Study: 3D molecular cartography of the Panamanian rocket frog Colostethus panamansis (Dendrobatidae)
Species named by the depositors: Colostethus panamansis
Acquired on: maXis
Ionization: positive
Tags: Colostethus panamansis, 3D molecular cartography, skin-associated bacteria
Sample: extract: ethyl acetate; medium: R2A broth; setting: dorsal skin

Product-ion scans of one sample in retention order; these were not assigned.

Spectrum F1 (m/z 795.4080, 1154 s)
103.1297; 7.8
129.0798; 7.9
191.0134; 13.3
211.1276; 7.9
212.9974; 9.9
278.2351; 7.4
287.1849; 9.1
381.0116; 10.2
455.1618; 7.2
535.5201; 7.5
683.3546; 7.5
705.3996; 8.6
793.4462; 7.8
795.4105; 100.0

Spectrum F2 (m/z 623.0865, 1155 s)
289.9703; 6.9
291.9622; 7.8
331.9849; 15.0
351.9898; 7.9
394.0040; 20.7
414.0150; 15.6
416.0117; 14.2
456.0276; 20.7
476.0409; 21.6
478.0323; 34.2
540.0557; 87.0
541.0611; 13.0
558.0689; 27.9
623.0923; 100.0

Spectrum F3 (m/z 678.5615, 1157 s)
115.0835; 6.3
135.1305; 11.8
173.1102; 6.8
191.0105; 6.8
209.0975; 6.7
223.2226; 6.7
225.2412; 6.0
239.2567; 8.3
268.2861; 5.7
313.3038; 7.9
535.5226; 100.0
536.5250; 26.3
537.5353; 59.4
538.5400; 18.9

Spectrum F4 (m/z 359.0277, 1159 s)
95.0963; 7.6
101.0661; 6.5
123.0889; 8.0
126.0685; 6.6
133.1140; 6.3
137.1075; 6.6
163.0900; 13.8
191.0139; 7.1
194.9773; 8.1
212.9939; 100.0
252.1901; 7.1
279.2534; 6.2
310.3348; 5.8
315.1012; 6.5

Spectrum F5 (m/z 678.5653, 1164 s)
95.0928; 9.0
109.1089; 11.6
111.1244; 6.6
173.1008; 7.9
268.2845; 8.8
287.1768; 7.5
299.2874; 5.5
313.2995; 5.4
349.2999; 7.4
535.5186; 67.7
536.5262; 21.9
537.5353; 100.0
538.5427; 18.2
539.5347; 5.6

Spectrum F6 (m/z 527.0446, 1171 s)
112.0833; 8.8
145.1196; 7.2
191.0089; 100.0
192.0099; 11.1
196.1390; 8.8
212.9919; 69.1
231.0035; 11.5
237.1266; 7.9
247.1245; 7.2
273.9658; 7.7
281.1237; 9.1
381.0136; 57.0
381.3193; 8.5
455.3998; 7.3

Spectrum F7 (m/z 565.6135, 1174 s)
191.0059; 14.6
212.9960; 47.0
282.3027; 100.0
283.3071; 26.5
299.3309; 13.0
309.3524; 13.9
310.3333; 76.3
311.3357; 8.7
313.9659; 8.2
327.3625; 17.0
359.0222; 7.7
477.2495; 8.5
563.3323; 9.8
563.4029; 8.1

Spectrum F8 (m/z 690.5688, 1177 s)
107.0956; 5.2
123.1255; 3.9
137.1423; 4.4
149.1458; 4.1
237.2435; 9.3
239.2585; 8.8
280.2863; 6.0
311.2846; 9.9
402.9948; 12.1
547.5242; 18.3
548.5259; 5.1
549.5352; 100.0
550.5404; 42.6
551.5422; 11.7

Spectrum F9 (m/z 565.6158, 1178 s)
191.0100; 15.0
212.9959; 76.6
213.9989; 6.9
267.0094; 9.0
281.3175; 8.4
282.3036; 84.7
283.3033; 30.9
299.3302; 35.3
309.3552; 14.4
310.3370; 100.0
311.3441; 20.7
312.9598; 7.3
327.3649; 23.5
521.3090; 7.0

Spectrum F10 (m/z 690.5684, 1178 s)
95.0914; 4.0
212.9927; 4.4
219.2401; 3.4
237.2435; 8.9
239.2586; 9.9
280.2926; 11.9
311.2847; 5.6
313.2994; 7.5
402.9929; 8.0
547.5261; 11.4
548.5220; 9.2
549.5344; 100.0
550.5409; 39.8
551.5379; 10.1

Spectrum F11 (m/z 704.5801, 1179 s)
95.0988; 6.6
110.1110; 7.9
212.9962; 35.3
227.1530; 6.8
231.9013; 7.2
294.3086; 11.6
319.3268; 7.2
355.1035; 8.0
421.2621; 6.6
451.1996; 6.2
561.5558; 9.1
563.5568; 100.0
564.5558; 64.5
565.5647; 20.3

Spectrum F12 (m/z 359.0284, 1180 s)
107.0923; 5.2
118.1035; 5.7
142.0941; 4.8
151.0769; 6.9
170.0000; 5.9
177.1073; 4.8
178.1383; 4.8
184.0948; 4.7
191.0068; 10.0
192.0119; 5.9
194.9829; 13.3
212.9910; 100.0
213.9985; 9.5
312.2050; 8.5

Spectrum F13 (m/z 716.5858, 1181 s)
109.1105; 9.0
121.1074; 15.0
191.0084; 9.1
212.9926; 9.2
237.2378; 15.8
336.2573; 8.0
402.9987; 20.0
403.9892; 8.2
572.5206; 15.6
575.5535; 100.0
576.5603; 34.5
577.5736; 12.9
713.5359; 8.9
714.6957; 10.6

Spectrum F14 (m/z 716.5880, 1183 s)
137.1394; 11.3
163.1029; 8.0
179.0827; 8.1
191.0104; 11.2
212.9930; 21.6
377.3507; 10.2
381.0054; 7.8
402.9973; 11.0
550.5334; 11.2
575.5545; 100.0
576.5607; 36.0
577.5703; 15.8
670.4922; 11.1
714.7006; 13.9

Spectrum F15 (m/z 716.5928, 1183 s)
120.9793; 10.4
135.1288; 10.0
191.0073; 18.4
212.9906; 26.4
237.2436; 21.1
238.2524; 9.5
265.2743; 10.7
402.9945; 34.0
575.5552; 100.0
576.5531; 45.9
577.5605; 15.2
670.5129; 9.8
713.5515; 9.5
714.6949; 22.2

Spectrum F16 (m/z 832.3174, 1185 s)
149.0585; 13.7
167.0689; 22.9
225.0644; 29.8
239.1139; 33.5
299.0887; 82.3
300.0913; 19.4
355.1038; 100.0
356.1030; 31.1
357.1045; 18.2
359.0608; 34.6
360.0703; 12.5
373.1180; 11.9
415.0760; 33.5
419.0411; 25.4

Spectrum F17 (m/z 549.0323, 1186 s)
191.0033; 64.4
212.9996; 51.7
231.0522; 100.0
278.9699; 48.9
279.9697; 54.8
280.9666; 51.1
295.9637; 52.3
297.9647; 55.1
299.9655; 66.3
403.0138; 48.9
403.3057; 69.4
494.0502; 58.5
506.2684; 58.9
547.4264; 59.8

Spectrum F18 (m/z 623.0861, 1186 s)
289.9646; 5.5
331.9840; 9.9
351.9906; 5.7
394.0061; 21.5
414.0156; 12.8
416.0063; 11.8
456.0319; 13.3
476.0340; 17.9
478.0299; 28.8
479.0309; 4.7
540.0552; 84.5
541.0530; 10.3
558.0684; 28.4
623.0895; 100.0

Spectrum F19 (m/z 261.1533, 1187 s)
123.0901; 5.2
130.0761; 5.9
134.1114; 8.2
136.0846; 6.2
161.1041; 9.4
167.0867; 13.1
168.0899; 5.3
184.1153; 14.9
189.1005; 6.8
199.1098; 6.1
207.1837; 5.7
216.1604; 6.3
221.0556; 6.2
261.1523; 100.0

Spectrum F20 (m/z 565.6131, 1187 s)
99.0886; 10.5
191.0082; 20.8
212.9927; 72.1
281.3193; 22.0
282.3037; 100.0
283.3059; 16.0
299.3379; 29.1
309.3520; 14.1
310.3390; 99.4
311.3394; 13.5
312.3500; 13.0
313.9695; 13.6
327.3601; 13.8
359.0294; 21.2

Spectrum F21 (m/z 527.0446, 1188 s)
118.0985; 4.1
147.0148; 7.4
168.9988; 4.9
191.0097; 88.8
192.0181; 5.0
209.0229; 6.4
212.9945; 100.0
231.0061; 6.0
247.0497; 4.1
381.0122; 42.2
382.0122; 4.9
435.2321; 5.6
524.6431; 4.8
525.3311; 4.4

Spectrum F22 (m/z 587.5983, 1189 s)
101.0789; 4.5
144.0790; 3.9
149.1446; 4.0
191.0176; 8.1
212.9928; 5.9
225.0956; 4.6
228.9715; 3.6
247.2282; 3.8
305.2667; 6.0
381.0182; 7.8
382.0154; 4.9
434.1390; 3.6
558.0625; 8.8
587.6013; 100.0

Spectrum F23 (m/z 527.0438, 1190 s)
141.0042; 2.9
191.0103; 63.8
209.0896; 3.3
212.9933; 100.0
213.0252; 4.5
213.9973; 11.6
254.2632; 3.4
295.1926; 3.0
301.9751; 3.1
319.1665; 3.0
322.2712; 4.5
381.0090; 34.9
382.0182; 4.6
525.3116; 3.2

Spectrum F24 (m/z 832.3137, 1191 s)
167.0720; 18.7
225.0621; 20.2
239.1165; 39.5
240.1168; 20.3
281.0714; 22.1
299.0906; 46.1
300.0872; 29.0
355.1034; 100.0
356.1071; 32.9
357.0952; 26.3
359.0570; 29.2
373.1086; 28.6
415.0811; 19.6
421.0316; 19.4

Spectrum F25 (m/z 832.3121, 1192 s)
167.0699; 15.1
191.0153; 15.4
221.1077; 18.7
239.1143; 29.6
240.1196; 13.3
299.0868; 81.2
300.0859; 17.4
355.0992; 100.0
356.1005; 41.1
359.0605; 34.3
360.0614; 13.1
402.9967; 15.1
415.0756; 24.2
504.1418; 15.9

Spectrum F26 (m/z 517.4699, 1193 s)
122.1118; 9.6
128.1313; 8.1
164.9290; 11.1
179.0647; 8.6
187.1300; 10.5
191.0107; 15.1
193.0967; 8.9
207.1228; 12.1
212.9949; 12.4
306.2473; 9.4
331.0257; 8.6
352.2860; 8.6
473.4391; 9.4
517.4684; 100.0

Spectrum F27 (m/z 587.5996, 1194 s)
117.0904; 4.0
123.0487; 5.4
139.0887; 4.3
191.0110; 16.0
191.1236; 3.8
209.1055; 3.8
212.9913; 19.1
222.9883; 4.0
250.2012; 5.2
290.9499; 4.2
476.0337; 4.3
558.0569; 5.1
585.3252; 4.4
587.6011; 100.0

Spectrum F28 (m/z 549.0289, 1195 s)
164.0642; 61.9
191.0082; 47.0
191.1176; 21.8
212.9935; 100.0
231.0582; 23.1
233.0500; 27.3
283.9734; 28.6
291.1059; 22.3
321.0155; 20.8
402.9931; 65.3
403.3065; 74.7
547.2643; 29.4
547.3444; 33.9
547.5169; 21.6

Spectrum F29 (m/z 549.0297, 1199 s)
133.9126; 8.9
148.0686; 13.2
164.0584; 27.3
191.0107; 15.2
212.9935; 82.9
279.9672; 10.1
281.9656; 14.4
283.9779; 15.4
347.0069; 8.7
402.9948; 100.0
403.2982; 29.5
403.9954; 8.4
404.3117; 12.5
494.0474; 9.3

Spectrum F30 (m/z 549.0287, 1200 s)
107.0741; 10.9
124.0983; 10.4
191.0121; 18.2
210.2078; 14.0
212.9957; 49.0
213.9945; 11.6
279.9694; 14.5
280.9795; 13.5
302.9853; 12.9
340.9894; 17.6
402.9973; 100.0
403.3020; 25.6
404.0070; 19.3
547.3919; 11.8

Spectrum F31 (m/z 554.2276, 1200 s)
191.0104; 21.2
212.9985; 21.5
223.0818; 82.9
225.0643; 86.4
226.0700; 17.0
285.0383; 28.4
286.0415; 20.0
299.0864; 100.0
300.0809; 17.6
301.0840; 17.9
303.0453; 23.9
355.1008; 61.9
356.1070; 18.8
551.6805; 16.8

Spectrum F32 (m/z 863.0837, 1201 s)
131.0444; 1.8
191.0074; 8.9
212.9988; 9.1
237.1251; 2.0
335.2196; 1.8
381.0041; 3.5
402.9967; 100.0
403.9993; 17.4
405.0022; 3.4
406.0069; 2.0
517.4658; 2.2
571.0148; 78.3
572.0104; 6.8
573.0142; 2.8

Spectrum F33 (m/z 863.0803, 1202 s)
191.0059; 3.1
212.9910; 8.0
340.9820; 2.4
381.0155; 6.4
402.9949; 100.0
403.0897; 2.3
403.9987; 10.9
405.0088; 4.1
571.0143; 74.0
572.0166; 9.4
573.0101; 3.1
593.0026; 1.9
859.6061; 2.1
860.1696; 1.8

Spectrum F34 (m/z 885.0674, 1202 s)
191.0059; 2.9
197.1006; 2.2
212.9913; 12.0
279.0088; 2.2
381.0102; 3.4
402.9947; 24.8
404.0013; 4.9
571.0320; 3.1
572.0186; 2.7
573.0196; 4.0
592.9978; 100.0
594.0006; 16.5
735.5566; 3.3
883.4536; 3.2

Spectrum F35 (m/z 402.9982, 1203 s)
173.0414; 4.9
194.9811; 4.9
212.9932; 100.0
234.9739; 7.0
255.0074; 6.2
263.0103; 7.3
279.0085; 5.4
292.0127; 8.8
324.0060; 14.6
340.9835; 8.4
400.3456; 7.5
401.2438; 5.1
401.3481; 8.1
403.0031; 9.0

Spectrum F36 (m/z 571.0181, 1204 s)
191.0103; 15.4
192.1337; 5.2
212.9923; 41.1
234.9807; 11.1
238.1438; 5.7
260.0724; 5.3
309.3596; 5.9
326.0114; 5.2
346.9919; 5.2
390.2973; 5.2
402.9967; 100.0
403.9967; 11.1
539.4075; 5.9
568.2335; 5.4

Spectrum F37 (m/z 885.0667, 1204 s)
191.0120; 2.8
213.0020; 4.4
253.0937; 2.2
381.0088; 6.1
402.9964; 38.1
404.0076; 3.3
424.9946; 2.0
571.0071; 2.4
572.0237; 2.2
592.9987; 100.0
593.0884; 3.9
594.0032; 17.3
595.0026; 6.6
859.2618; 2.0

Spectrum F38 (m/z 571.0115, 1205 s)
191.0078; 23.1
206.9808; 6.2
212.9911; 56.5
213.9972; 10.6
234.9740; 6.4
280.9894; 8.4
292.0168; 6.9
321.0172; 5.5
340.9871; 7.1
347.0004; 8.9
402.9462; 5.4
402.9952; 100.0
404.0055; 12.4
568.2506; 6.6

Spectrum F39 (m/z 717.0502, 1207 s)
191.0079; 8.3
212.9970; 10.8
333.0134; 1.6
381.0149; 2.9
402.9962; 100.0
404.0006; 13.3
512.9850; 1.8
571.0158; 9.9
571.9849; 1.7
572.0284; 1.9
573.0204; 3.0
575.5665; 2.2
576.5652; 1.7
592.9988; 2.7

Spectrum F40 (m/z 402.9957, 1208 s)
141.0026; 6.8
168.9994; 8.4
194.9795; 7.6
212.9928; 100.0
213.9953; 6.6
263.0070; 5.9
279.0042; 5.5
281.0309; 8.9
292.0098; 10.7
303.0047; 10.3
324.0085; 8.2
400.3564; 6.5
401.2509; 5.5
402.9969; 14.4

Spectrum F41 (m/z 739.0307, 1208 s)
191.0091; 9.8
212.9940; 39.2
381.0204; 12.0
384.9874; 6.9
402.9953; 78.6
403.9986; 12.1
470.9789; 5.2
592.9987; 100.0
594.0077; 19.4
595.0076; 8.5
597.5601; 4.7
696.5093; 5.2
735.5425; 7.8
736.5741; 11.3

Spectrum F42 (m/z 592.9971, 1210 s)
95.0978; 7.8
191.0083; 15.7
212.9910; 73.4
234.9669; 7.4
270.9501; 13.2
282.3062; 7.5
310.3422; 10.8
347.0150; 10.7
403.0002; 100.0
404.0015; 9.1
405.0037; 9.0
589.6031; 8.9
591.4157; 8.3
592.9939; 18.2

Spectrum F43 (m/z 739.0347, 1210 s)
191.0087; 6.7
212.9926; 46.6
234.9705; 4.6
280.9962; 5.7
402.9959; 78.3
403.9990; 19.0
424.9844; 5.2
503.0007; 8.1
593.0006; 100.0
593.9905; 14.7
691.5686; 7.0
735.5715; 8.3
736.5040; 8.5
737.5307; 4.7

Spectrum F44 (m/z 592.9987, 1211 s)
138.0778; 7.4
212.9923; 100.0
234.9768; 8.7
251.0516; 7.5
270.9572; 8.6
292.9473; 7.3
303.0122; 7.4
310.3358; 15.8
381.0314; 7.3
384.9742; 9.8
402.9955; 90.2
404.0038; 11.2
442.9990; 12.3
590.4362; 8.1

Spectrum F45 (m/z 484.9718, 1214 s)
148.9603; 2.0
169.0029; 1.9
191.0112; 2.6
212.9934; 100.0
213.9969; 7.0
215.0466; 2.1
226.9602; 2.1
234.9797; 9.0
248.0488; 2.4
280.9885; 44.0
281.9911; 2.7
302.9799; 3.2
348.9870; 3.6
483.3459; 2.5

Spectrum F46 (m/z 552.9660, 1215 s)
123.0557; 4.5
158.9772; 6.4
191.0127; 5.8
194.9809; 4.6
212.9931; 100.0
213.9955; 7.9
231.0025; 7.7
280.9869; 99.3
281.9700; 8.2
281.9908; 10.6
302.9699; 4.8
348.9756; 24.7
349.9814; 5.1
550.6780; 7.5

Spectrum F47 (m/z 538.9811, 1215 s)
191.0092; 9.1
200.9685; 10.8
212.9927; 50.3
216.9374; 7.9
234.9759; 11.0
279.0045; 6.0
282.3080; 11.7
303.0112; 5.8
321.0298; 6.2
333.0095; 6.7
346.9934; 6.0
402.9962; 100.0
404.0048; 10.0
479.2614; 5.3

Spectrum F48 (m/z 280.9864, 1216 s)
118.0080; 7.4
141.0012; 22.4
164.9404; 9.6
181.0654; 9.0
194.9764; 14.7
197.0038; 8.2
202.0626; 13.5
211.1513; 7.4
212.9951; 100.0
231.0061; 12.8
235.1688; 10.1
238.1166; 8.0
266.2183; 7.8
279.1756; 7.8

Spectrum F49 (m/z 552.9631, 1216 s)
212.9927; 100.0
213.9964; 7.3
216.9411; 2.3
230.9989; 3.9
277.1265; 2.5
280.9857; 79.4
281.9911; 8.7
282.3115; 5.0
283.3094; 2.8
348.9799; 13.4
349.9774; 3.5
359.2602; 2.5
402.9948; 3.6
550.6769; 8.8

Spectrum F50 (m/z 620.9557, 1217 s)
212.9920; 55.8
226.9733; 12.7
280.9843; 100.0
281.9898; 8.2
348.9810; 64.4
349.9888; 9.5
393.9991; 12.7
416.0145; 13.5
416.9756; 15.7
476.0327; 15.7
478.0305; 17.5
540.0584; 50.8
541.0483; 8.2
558.0679; 17.0

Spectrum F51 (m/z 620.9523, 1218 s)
212.9926; 59.7
216.9454; 5.8
226.9672; 6.2
280.9894; 100.0
331.9828; 10.0
348.9820; 49.0
349.9832; 8.5
402.9962; 6.6
416.9739; 11.5
478.0329; 27.2
540.0542; 33.0
541.0629; 5.7
558.0640; 12.3
619.4220; 8.4

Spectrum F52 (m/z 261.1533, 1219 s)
133.1013; 6.1
135.1060; 5.2
150.1084; 5.3
152.1308; 7.8
157.1188; 4.2
177.0895; 4.1
186.1409; 4.5
191.0074; 4.2
191.1907; 5.8
200.1192; 5.0
206.1365; 4.2
212.9927; 13.8
213.9988; 3.8
261.1552; 100.0

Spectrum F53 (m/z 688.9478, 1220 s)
158.9786; 4.4
212.9931; 28.1
226.9706; 10.6
280.9867; 100.0
282.9939; 4.5
338.9665; 5.2
348.9807; 63.9
349.9887; 4.2
403.0013; 13.8
416.9746; 27.5
417.9787; 5.5
484.9645; 5.6
549.5319; 12.7
687.1913; 4.9

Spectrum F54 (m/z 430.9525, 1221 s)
109.0473; 5.2
158.9774; 100.0
159.0204; 4.3
194.9787; 6.6
226.9715; 37.4
268.1914; 5.1
296.9668; 4.7
365.1318; 4.8
385.2696; 5.1
387.2731; 7.2
413.1991; 4.4
428.8619; 4.5
429.3395; 13.7
429.3730; 9.3

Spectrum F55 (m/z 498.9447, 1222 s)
137.0649; 5.4
158.9771; 96.1
212.9925; 19.5
213.0202; 8.3
226.9705; 100.0
228.9752; 17.0
229.0271; 5.4
234.9892; 7.1
296.9724; 7.0
416.1498; 5.9
433.2885; 7.0
437.2537; 7.9
445.8248; 5.6
497.3093; 6.5

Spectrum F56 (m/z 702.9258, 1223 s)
158.9777; 23.2
226.9726; 100.0
227.9674; 4.9
228.9734; 4.9
294.9573; 2.8
296.9622; 5.9
297.0223; 3.1
348.9810; 3.7
362.9533; 10.2
402.9897; 2.7
403.0158; 3.3
430.9458; 2.6
431.0255; 3.0
563.5550; 4.3

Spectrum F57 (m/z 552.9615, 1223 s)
155.0870; 3.9
158.9744; 3.9
164.0616; 4.1
197.1060; 3.9
212.9941; 100.0
226.9721; 4.5
233.0566; 4.8
234.9745; 4.5
280.9879; 87.9
281.9826; 7.1
348.9845; 18.4
402.9943; 4.9
416.9665; 3.9
550.6707; 10.2

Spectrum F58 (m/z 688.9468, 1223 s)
97.0706; 8.3
97.1072; 8.3
158.9764; 7.0
212.9940; 44.2
226.9739; 22.2
280.9863; 100.0
348.9816; 80.8
349.9838; 12.1
402.9979; 8.2
416.9680; 17.9
418.9649; 11.3
547.5183; 16.7
549.5400; 34.7
550.5429; 8.4

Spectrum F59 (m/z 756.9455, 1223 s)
212.9931; 26.2
216.9370; 14.5
226.9716; 30.6
280.9885; 100.0
281.9919; 12.3
282.9997; 7.9
348.9810; 87.2
349.9876; 13.5
403.0000; 30.4
416.9771; 54.9
417.9937; 12.0
418.9649; 12.5
485.9763; 7.9
593.0019; 11.1

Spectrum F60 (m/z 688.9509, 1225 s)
191.0113; 5.9
212.9932; 26.4
226.9691; 13.3
280.2904; 7.3
280.9870; 100.0
281.9969; 6.6
348.9804; 59.4
349.9792; 7.5
402.9990; 13.9
416.9749; 17.9
424.9898; 6.3
547.5312; 14.2
549.5300; 40.6
685.4962; 6.2

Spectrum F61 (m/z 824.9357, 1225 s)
158.9773; 14.4
191.0080; 10.4
212.9899; 15.6
226.9744; 42.1
280.9876; 33.0
348.9793; 75.5
349.9758; 11.2
402.9919; 36.5
416.9733; 100.0
484.9694; 55.7
538.9735; 10.2
552.9727; 10.3
592.9930; 16.5
760.9471; 11.0

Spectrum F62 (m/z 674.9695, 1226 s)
135.0141; 4.2
200.9675; 10.0
212.9888; 12.0
226.9745; 5.8
234.9848; 3.6
280.9874; 11.3
384.9858; 8.0
402.9937; 100.0
404.0004; 12.6
424.9804; 5.3
535.5142; 7.9
536.5228; 4.9
537.5390; 12.4
538.9985; 4.4

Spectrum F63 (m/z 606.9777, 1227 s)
97.1136; 3.6
200.9671; 12.1
212.9922; 21.9
226.9766; 4.6
270.9612; 5.1
310.3423; 6.3
315.0235; 3.5
327.3748; 4.7
335.3403; 4.5
338.9491; 5.7
402.9954; 100.0
403.9990; 8.3
404.9871; 4.6
458.2535; 3.5

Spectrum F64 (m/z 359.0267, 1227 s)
141.0033; 12.3
150.1047; 3.5
168.9967; 4.2
189.1111; 4.3
191.0082; 18.3
194.9807; 8.0
212.1402; 3.4
212.9940; 100.0
213.9915; 3.9
223.1604; 3.3
260.0124; 3.5
285.2137; 3.4
314.1340; 3.3
341.3221; 5.0

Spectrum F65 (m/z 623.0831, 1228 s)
212.9937; 31.1
274.9574; 8.4
280.9857; 28.4
348.9766; 18.1
394.0074; 17.1
402.9957; 17.2
416.0129; 14.0
456.0289; 16.5
476.0334; 32.7
478.0328; 34.7
540.0540; 84.9
541.0580; 17.8
558.0662; 36.9
623.0823; 100.0

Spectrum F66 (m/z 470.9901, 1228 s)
112.9972; 7.3
117.0942; 7.8
140.0822; 9.0
141.0973; 7.5
212.9931; 100.0
224.9899; 10.7
234.9704; 14.5
303.0059; 11.8
333.0214; 6.6
374.9926; 7.0
382.2371; 7.9
403.0019; 40.2
403.9983; 8.5
469.3529; 7.7

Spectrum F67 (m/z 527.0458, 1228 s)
145.0024; 3.1
147.0106; 3.1
191.0089; 66.0
192.0121; 7.5
212.9938; 100.0
213.1010; 3.0
213.9931; 3.7
252.9843; 4.1
254.9857; 3.9
351.1478; 2.6
381.0157; 22.8
382.0108; 7.0
402.9990; 14.5
525.4506; 4.1

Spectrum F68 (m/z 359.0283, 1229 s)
117.0030; 5.0
121.0288; 4.4
136.0454; 4.2
141.0026; 12.0
141.1074; 4.0
152.0501; 4.8
169.0022; 11.7
191.0085; 19.6
194.9812; 20.2
195.9825; 4.3
212.9929; 100.0
231.0023; 5.5
298.2687; 5.1
315.1166; 4.5

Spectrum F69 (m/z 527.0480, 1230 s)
169.0049; 5.0
191.0103; 59.2
209.0165; 4.1
212.9946; 100.0
213.9913; 5.3
231.0044; 4.8
234.9803; 3.9
326.0114; 4.0
327.6963; 3.7
357.1740; 4.9
381.0158; 43.7
382.0157; 8.5
403.0027; 7.8
525.4565; 4.2

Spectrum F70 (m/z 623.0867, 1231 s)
289.9697; 8.4
331.9841; 12.5
351.9889; 12.6
394.0064; 17.2
414.0152; 15.6
416.0105; 13.3
456.0268; 19.4
458.0199; 8.5
476.0307; 12.8
478.0292; 28.7
540.0546; 93.4
541.0538; 15.9
558.0643; 31.0
623.0860; 100.0
